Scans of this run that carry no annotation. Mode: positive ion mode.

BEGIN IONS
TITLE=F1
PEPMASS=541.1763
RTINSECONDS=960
541.1832 206
523.2697 82
505.3571 241
497.1564 318
495.2639 159
495.1855 476
320.1075 64
271.0544 999
245.0791 335
216.1433 210
70.0694 120
END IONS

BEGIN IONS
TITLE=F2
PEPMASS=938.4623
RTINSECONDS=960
938.4619 999
930.0356 106
730.3908 44
710.3229 510
710.2981 359
692.2585 43
682.3328 203
682.2979 128
665.2860 95
563.2574 156
563.2335 107
473.2693 116
466.1971 379
439.1925 26
355.1621 143
338.1331 87
310.1372 65
258.1104 125
240.1025 89
229.1550 96
217.1305 48
147.0810 30
END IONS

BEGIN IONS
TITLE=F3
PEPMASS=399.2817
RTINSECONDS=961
381.1484 399
269.1984 335
267.1566 445
265.0479 222
249.0965 108
239.0509 527
237.0901 315
235.1255 104
223.1064 102
215.1180 999
203.0634 97
193.1592 189
187.9937 93
184.0948 185
183.0766 92
182.0895 735
177.0547 272
162.0487 260
159.0812 344
157.0870 555
72.0811 116
67.0534 112
END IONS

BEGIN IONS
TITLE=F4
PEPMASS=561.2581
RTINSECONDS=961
543.1752 396
525.2586 389
515.0316 289
418.1506 87
417.1339 347
339.1531 235
263.1369 999
70.0655 160
END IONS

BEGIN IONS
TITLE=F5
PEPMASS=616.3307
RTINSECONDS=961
598.3102 54
501.1656 12
467.2091 24
392.1959 66
392.1767 44
392.1537 33
358.2035 83
316.0891 39
279.1327 999
277.1110 46
199.0981 16
182.0821 15
86.0987 46
70.0673 145
END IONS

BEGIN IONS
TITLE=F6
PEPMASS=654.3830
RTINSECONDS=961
654.3900 485
636.2620 96
523.3044 310
523.2820 679
495.3058 253
495.2860 193
478.2452 71
410.2117 262
410.1983 999
382.2292 63
382.1933 63
355.2330 194
299.1830 84
299.1739 84
282.1483 336
279.1397 72
254.1532 354
242.1459 76
215.1381 63
213.1236 95
197.1245 122
101.0723 71
END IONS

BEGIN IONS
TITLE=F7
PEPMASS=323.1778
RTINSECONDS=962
294.1501 999
294.1299 100
279.1293 49
264.0975 427
264.0759 142
241.0748 45
236.1069 45
208.1060 126
183.0892 237
170.0361 76
159.0876 110
157.0843 37
157.0021 73
156.8871 73
152.0603 324
143.0831 140
124.0745 98
93.0696 85
91.0608 251
77.0371 77
67.0576 72
END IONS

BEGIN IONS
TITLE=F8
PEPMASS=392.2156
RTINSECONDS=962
392.2145 242
237.1533 59
228.0941 58
166.0880 66
150.0262 518
149.0233 999
145.1024 31
121.0615 57
121.0297 134
120.0790 85
117.0702 28
109.0664 40
91.0554 49
71.0848 32
70.0647 54
END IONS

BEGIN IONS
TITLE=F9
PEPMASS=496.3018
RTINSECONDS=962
478.2871 660
364.1684 96
339.2013 309
337.1485 246
256.0899 161
238.1530 104
226.1087 504
184.0724 999
173.1353 44
166.0644 346
158.1154 422
124.9993 150
70.0660 295
END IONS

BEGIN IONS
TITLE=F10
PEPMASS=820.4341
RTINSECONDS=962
820.4380 999
785.3185 32
705.3996 61
705.3624 121
705.3331 46
677.3978 69
677.2527 30
596.2960 19
540.3258 27
441.2432 16
322.1916 7
322.1726 14
322.1650 34
316.1978 41
253.1325 73
237.1359 6
235.1116 23
217.1328 112
209.1395 6
110.0681 18
END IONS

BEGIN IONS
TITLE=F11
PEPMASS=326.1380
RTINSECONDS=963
326.1401 999
280.1089 132
267.1310 86
204.0841 113
189.0534 109
178.0845 914
158.1062 33
157.0715 99
152.0338 65
150.0937 32
131.0492 60
130.0672 60
120.0849 29
120.0771 58
107.0475 300
103.0557 348
95.0875 180
79.0573 117
77.0402 81
END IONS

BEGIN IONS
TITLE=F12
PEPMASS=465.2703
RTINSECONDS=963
465.2703 675
447.1751 214
402.1289 102
393.1546 34
306.1608 89
305.2244 59
305.1191 118
257.1879 999
209.0880 232
207.0169 49
187.1141 23
181.0970 227
144.1022 979
86.1009 141
84.0464 70
70.0670 591
END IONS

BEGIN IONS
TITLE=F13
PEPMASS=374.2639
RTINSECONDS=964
358.0725 75
269.9926 304
268.9889 174
261.1800 727
254.0797 169
253.9652 253
252.9725 168
251.9738 378
215.1386 252
188.1301 73
187.1395 812
180.0976 71
170.0588 999
161.0613 134
160.1332 435
142.1207 158
140.0477 141
86.0987 417
74.0504 68
73.0468 170
70.0671 133
56.0522 79
END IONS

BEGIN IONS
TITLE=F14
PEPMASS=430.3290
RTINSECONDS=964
412.3344 169
412.2097 254
412.1968 169
317.1111 297
299.2359 288
299.1553 144
250.1433 132
227.1752 565
217.1278 245
204.1629 179
199.1801 999
192.0986 173
186.1513 341
182.0031 169
144.0832 150
132.0993 144
101.0603 167
86.0997 715
END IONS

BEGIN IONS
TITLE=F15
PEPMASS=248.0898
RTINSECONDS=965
230.1415 197
202.0832 824
188.9013 119
156.0802 87
147.9046 63
147.8959 63
145.0629 303
128.0629 78
118.0592 19
117.0713 999
116.0604 75
115.0540 509
98.0967 17
91.0626 50
91.0559 149
55.0577 13
END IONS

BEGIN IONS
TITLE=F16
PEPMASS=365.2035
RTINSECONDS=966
252.1161 999
251.0464 352
215.0822 269
206.1145 146
195.0339 28
191.0221 155
167.9198 79
154.0843 38
139.0402 289
103.0559 62
98.9747 81
97.0651 60
56.9661 15
END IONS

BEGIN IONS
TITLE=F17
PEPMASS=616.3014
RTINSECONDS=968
598.2236 24
502.1515 33
472.2296 11
451.2330 36
445.2158 82
376.2193 85
354.1720 27
331.1421 26
263.1368 999
214.0826 21
186.0895 13
145.0265 18
86.0975 41
70.0676 123
END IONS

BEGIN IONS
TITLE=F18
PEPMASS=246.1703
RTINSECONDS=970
228.1203 159
200.1836 59
200.1661 462
200.1118 20
159.0139 79
132.1001 88
129.0608 48
121.0883 15
121.0700 62
117.0584 15
86.0978 999
84.9597 33
77.0424 49
70.0727 23
69.0739 157
68.0546 46
67.0533 23
56.9671 32
END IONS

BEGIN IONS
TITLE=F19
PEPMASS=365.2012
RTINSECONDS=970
365.1987 999
292.1686 384
291.1631 161
277.1489 269
275.1080 119
264.1508 153
264.1259 44
252.1210 86
251.1305 57
251.0456 57
250.1307 14
247.1289 42
235.0960 28
206.1041 90
169.0759 18
144.0983 32
131.0080 10
98.9742 18
91.0530 9
69.0780 15
END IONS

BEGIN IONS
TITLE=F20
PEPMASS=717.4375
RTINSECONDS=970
717.4389 999
552.3739 160
552.3422 128
551.3766 72
533.3163 534
532.3168 244
532.2955 47
402.2207 27
401.2905 82
382.2605 100
368.2372 150
367.2374 157
340.2608 38
340.2377 145
339.2307 38
325.1884 86
283.1716 57
255.1506 153
254.1451 152
197.1294 134
169.1373 84
143.1110 33
END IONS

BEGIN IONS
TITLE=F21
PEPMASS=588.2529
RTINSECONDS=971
588.2595 171
516.1866 46
504.3074 23
468.1275 44
374.1276 59
247.0947 111
233.0407 62
215.1387 999
213.1245 29
169.1353 26
161.0550 13
145.0491 36
86.0980 84
70.0676 218
END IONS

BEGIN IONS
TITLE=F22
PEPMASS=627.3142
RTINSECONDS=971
627.3217 999
484.2417 96
484.2229 513
484.2058 96
456.2415 93
456.2122 420
388.2217 714
367.2087 112
337.1486 495
309.1436 77
245.1217 422
240.1081 45
240.0916 124
219.0774 22
217.1322 972
212.0967 64
144.1018 696
129.0624 91
121.0985 64
84.0416 80
70.0670 268
END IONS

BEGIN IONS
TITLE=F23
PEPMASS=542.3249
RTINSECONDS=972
498.3733 94
498.3327 999
498.3027 329
422.2583 29
332.1193 51
281.0681 71
185.0997 315
157.0637 35
127.0384 16
127.0298 63
END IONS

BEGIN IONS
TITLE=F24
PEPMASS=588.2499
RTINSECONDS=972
588.2545 172
570.2402 296
443.1793 37
346.1132 66
293.1553 30
275.1264 88
242.1505 193
215.1367 999
213.1503 26
199.1777 50
197.1246 25
145.0478 85
140.0179 63
86.0998 49
70.0712 148
END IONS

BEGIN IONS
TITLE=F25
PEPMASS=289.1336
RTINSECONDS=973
289.1336 251
271.1209 999
271.0954 30
269.1036 83
243.0934 86
243.0695 29
198.0806 195
197.0810 58
197.0682 213
175.0624 12
169.0736 90
168.0681 144
167.0601 203
140.0514 33
127.8878 21
98.9765 28
71.9494 16
67.0573 34
END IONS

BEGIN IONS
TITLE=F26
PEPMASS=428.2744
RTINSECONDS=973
410.2059 300
399.2055 74
297.1840 128
292.1162 126
280.1830 248
265.1237 120
231.1749 980
212.1210 431
205.1048 106
204.1298 106
198.1146 755
184.1418 151
184.1308 201
179.0924 50
170.1194 217
170.1136 145
156.0723 139
152.1019 410
99.0390 258
86.0993 137
72.0837 999
55.0535 82
END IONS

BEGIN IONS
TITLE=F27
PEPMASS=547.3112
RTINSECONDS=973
547.3088 246
529.1081 36
475.2370 17
367.1914 45
325.1112 42
263.1401 999
257.1839 113
166.0870 30
144.1020 150
116.0713 25
86.0950 15
70.0675 92
END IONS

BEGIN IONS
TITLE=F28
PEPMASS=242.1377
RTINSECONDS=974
242.1353 999
196.1292 809
180.0844 115
178.1202 514
154.0584 53
141.9589 153
140.0711 127
128.0722 48
110.0626 90
98.9709 43
97.9707 170
96.9609 126
91.0593 163
69.0735 71
55.9349 144
55.0575 127
END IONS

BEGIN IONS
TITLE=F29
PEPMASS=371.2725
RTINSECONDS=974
355.0709 402
285.0090 86
281.0535 254
268.9774 35
266.9984 999
265.0181 159
258.1860 64
257.1815 41
252.9547 34
250.9654 642
248.9853 184
222.9348 118
206.9973 75
205.0178 34
203.0005 32
190.9996 43
178.9669 87
147.0671 55
133.0150 47
129.0539 72
73.0481 278
70.0682 39
END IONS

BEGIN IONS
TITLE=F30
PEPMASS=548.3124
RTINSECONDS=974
548.3118 999
530.2238 281
530.2092 187
530.1897 94
435.2134 339
264.1335 759
263.1506 132
263.1317 823
156.0759 51
144.1045 98
70.0669 323
END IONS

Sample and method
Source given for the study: vinegar
Mass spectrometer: Agilent 5977B,  TripleTOF5600
Sample: material: commercial vinegar
Study: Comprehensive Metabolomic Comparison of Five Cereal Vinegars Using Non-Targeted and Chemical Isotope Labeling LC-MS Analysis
